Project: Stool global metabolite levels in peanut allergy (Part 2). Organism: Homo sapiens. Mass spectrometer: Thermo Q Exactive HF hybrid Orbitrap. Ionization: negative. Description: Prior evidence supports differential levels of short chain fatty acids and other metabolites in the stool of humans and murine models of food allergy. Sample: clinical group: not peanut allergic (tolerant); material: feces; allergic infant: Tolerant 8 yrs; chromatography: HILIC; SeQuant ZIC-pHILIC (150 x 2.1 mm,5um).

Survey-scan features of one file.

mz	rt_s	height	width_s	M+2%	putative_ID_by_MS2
264.0725	723	4.1e5	16	-
132.0564	723	3.6e5	10	-
156.0297	724	3.9e5	11	-
74.0237	725	3.4e6	15	-
474.1464	727	3.6e5	15	-
243.0510	727	3.3e5	14	-
202.0353	727	3.2e5	13	-
204.0510	728	4.6e5	15	-
93.0336	728	3.2e5	28	-
104.0343	729	6.9e6	14	-
211.0245	731	6.4e5	11	-
217.0827	731	4.8e5	12	-
177.0399	732	6.0e6	14	1
304.0674	732	4.3e5	17	-
253.0566	736	3.4e6	13	1
116.9952	736	5.8e5	7	-
131.0817	738	2.2e6	13	4
117.0409	738	7.8e5	6	-
174.0878	739	1.2e7	15	-
146.9962	741	4.6e5	12	-
73.0284	742	2.6e6	12	-
117.0412	742	1.5e6	12	-
147.0610	742	6.3e5	8	-
117.0183	744	1.1e8	13	1
147.0291	744	5.4e7	15	1
129.0184	744	2.6e6	15	-
99.0078	744	8.4e5	13	-
341.1089	747	9.7e5	36	-
116.9952	748	1.1e6	7	-
122.0238	750	2.4e6	17	-
191.0193	752	2.2e6	14	-
166.0140	753	8.1e5	17	-
173.0087	757	1.4e6	12	-
163.0244	763	3.5e5	13	-
145.0135	764	1.3e7	14	1
101.0234	764	2.3e6	16	-
175.0243	765	1.0e6	13	-
232.0285	765	7.9e5	13	-
389.1244	776	3.3e5	17	-
103.0027	777	2.3e6	14	1
193.0350	781	3.8e6	46	-
133.0133	792	1.2e8	15	1
115.0026	792	6.2e6	14	-
133.0417	799	6.5e5	10	-
245.1255	811	1.4e6	13	3	C9H17N4O4-
152.9856	815	2.2e7	14	4
182.9963	819	4.2e5	13	-
157.1339	829	7.8e5	23	-
274.0935	835	4.1e5	11	-
213.0073	836	6.5e5	19	3
203.0558	853	3.8e5	12	-
154.0139	868	8.0e5	13	-
88.9870	892	2.7e6	15	-
96.9590	898	1.6e7	14	4
194.9271	898	5.6e6	9	-
118.9411	899	6.5e5	16	-
138.9699	899	6.2e5	10	-
216.9091	899	4.6e5	13	-
196.9228	899	3.7e5	8	-
191.0193	903	3.6e6	8	1
143.1181	905	1.2e6	24	2
189.0401	907	2.3e6	9	-
205.0351	914	4.6e5	19	-
84.0080	917	8.6e5	798	-
157.0135	919	1.2e6	14	-
175.0243	921	2.1e7	15	1
727.1617	1027	6.6e5	42	-
727.6630	1033	3.3e5	44	-
161.0925	1048	3.4e5	23	-
131.0817	1055	4.2e6	21	-
246.1207	1055	3.3e5	20	-
183.1246	1056	5.2e5	20	-
185.0902	1155	4.0e5	24	-
145.0974	1159	1.8e7	21	-
146.9651	1159	7.9e5	46	-
229.0803	1161	4.0e5	25	-
93.0335	1163	6.7e5	706	-
143.1071	1165	3.6e5	753	-
173.1038	1222	6.4e5	22	-
183.1122	1223	4.1e5	22	-
74.9927	1403	3.4e5	660	-
90.9703	1408	1.1e6	692	-
94.9919	1499	4.0e5	142	-
100.9846	1503	2.2e6	561	-
228.9317	1576	4.8e5	103	-
166.9567	1577	1.4e6	38	-
188.9389	1577	8.9e5	59	-
184.9675	1577	7.7e5	35	1
162.9594	1578	6.9e5	50	-
100.9846	1579	5.7e6	94	-
122.9666	1579	1.2e6	36	-
144.9746	1581	2.9e6	93	-
90.9703	1612	1.1e6	145	-
94.9919	1616	5.3e5	143	-
182.9308	1650	1.5e6	50	-
138.9407	1650	8.4e5	49	-
242.8949	1658	3.3e5	24	-
154.9147	1659	3.8e6	28	-
162.9468	1659	1.5e6	32	-
374.7730	1659	3.5e5	20	-
116.9585	1660	2.1e7	36	6
198.9049	1660	1.1e7	28	12
236.8611	1660	9.1e6	24	18
72.9686	1660	3.0e6	17	-
160.9486	1662	2.4e7	33	-
139.9746	1662	8.1e6	33	5
95.9846	1662	4.6e6	34	-
260.9058	1662	3.7e6	25	-
336.8176	1662	2.5e6	20	21
220.8870	1662	1.7e6	37	-
216.9155	1662	9.3e5	23	-
398.8178	1662	7.2e5	20	27
292.8277	1662	6.4e5	19	-
320.8434	1662	4.0e5	27	-
254.8716	1662	3.9e5	20	-
360.8619	1662	3.8e5	22	20
156.9130	1662	3.7e5	23	-
177.9309	1662	3.2e5	28	-
298.8616	1663	2.3e6	20	15
436.7737	1663	7.2e5	19	32
262.9038	1663	3.7e5	24	-
161.9521	1665	3.7e5	31	-
